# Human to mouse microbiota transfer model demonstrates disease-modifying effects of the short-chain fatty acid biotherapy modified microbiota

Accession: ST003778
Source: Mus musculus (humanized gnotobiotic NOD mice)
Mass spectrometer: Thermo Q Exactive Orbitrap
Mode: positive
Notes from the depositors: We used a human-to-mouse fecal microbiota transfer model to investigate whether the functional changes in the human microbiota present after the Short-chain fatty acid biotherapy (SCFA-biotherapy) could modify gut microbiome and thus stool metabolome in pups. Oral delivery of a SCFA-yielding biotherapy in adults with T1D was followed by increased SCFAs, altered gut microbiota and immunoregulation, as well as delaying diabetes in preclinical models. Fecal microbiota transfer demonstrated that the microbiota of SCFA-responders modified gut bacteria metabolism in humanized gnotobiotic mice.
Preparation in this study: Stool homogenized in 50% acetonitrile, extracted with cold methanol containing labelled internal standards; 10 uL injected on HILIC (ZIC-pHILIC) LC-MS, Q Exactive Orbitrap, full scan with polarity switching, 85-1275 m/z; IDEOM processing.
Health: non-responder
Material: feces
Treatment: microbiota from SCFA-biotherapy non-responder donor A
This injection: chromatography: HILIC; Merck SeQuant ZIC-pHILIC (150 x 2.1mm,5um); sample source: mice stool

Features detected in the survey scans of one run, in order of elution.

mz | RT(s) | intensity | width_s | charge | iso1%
236.1033 | 666 | 2.3e6 | 20 | - | -
239.1029 | 666 | 2.3e6 | 32 | - | -
236.0670 | 666 | 1.9e6 | 15 | - | -
227.1140 | 666 | 1.6e6 | 20 | - | -
285.1443 | 666 | 1.4e6 | 103 | - | -
335.1450 | 666 | 1.2e6 | 15 | - | -
376.1947 | 666 | 1.2e6 | 9 | - | -
347.1814 | 666 | 1.1e6 | 51 | - | -
231.1066 | 666 | 1.1e6 | 35 | - | -
210.0767 | 667 | 4.5e6 | 40 | - | -
289.0919 | 667 | 4.2e6 | 55 | - | -
255.1455 | 667 | 1.4e6 | 16 | - | -
292.1655 | 667 | 1.1e6 | 12 | - | -
114.0551 | 667 | 1.1e6 | 46 | - | -
287.1606 | 667 | 1.1e6 | 16 | - | -
183.0747 | 668 | 2.7e6 | 14 | - | -
129.0661 | 668 | 1.7e6 | 16 | - | -
227.0532 | 668 | 1.6e6 | 17 | - | -
118.0952 | 668 | 1.2e6 | 13 | - | -
187.0719 | 669 | 3.1e6 | 15 | - | -
412.1463 | 669 | 2.4e6 | 21 | - | -
278.1497 | 669 | 2.2e6 | 15 | - | -
284.1349 | 669 | 1.4e6 | 40 | - | -
203.1395 | 669 | 1.2e6 | 27 | - | -
340.1235 | 669 | 1.1e6 | 44 | - | -
375.1576 | 669 | 1.1e6 | 26 | - | -
298.1495 | 669 | 1.1e6 | 22 | - | -
906.4934 | 669 | 1.1e6 | 15 | - | -
344.1332 | 670 | 2.3e6 | 36 | - | -
231.0862 | 670 | 1.8e6 | 27 | - | -
298.1143 | 670 | 1.7e6 | 42 | - | -
328.1011 | 670 | 1.2e6 | 35 | - | -
418.2290 | 670 | 1.1e6 | 25 | - | -
358.1494 | 671 | 1.4e6 | 72 | - | -
447.2177 | 671 | 1.2e6 | 21 | - | -
553.2620 | 671 | 1.1e6 | 16 | - | -
334.0925 | 671 | 2.5e6 | 20 | - | -
209.0925 | 671 | 1.4e6 | 20 | - | -
351.1544 | 672 | 1.2e6 | 46 | - | -
372.1416 | 672 | 1.2e6 | 15 | - | -
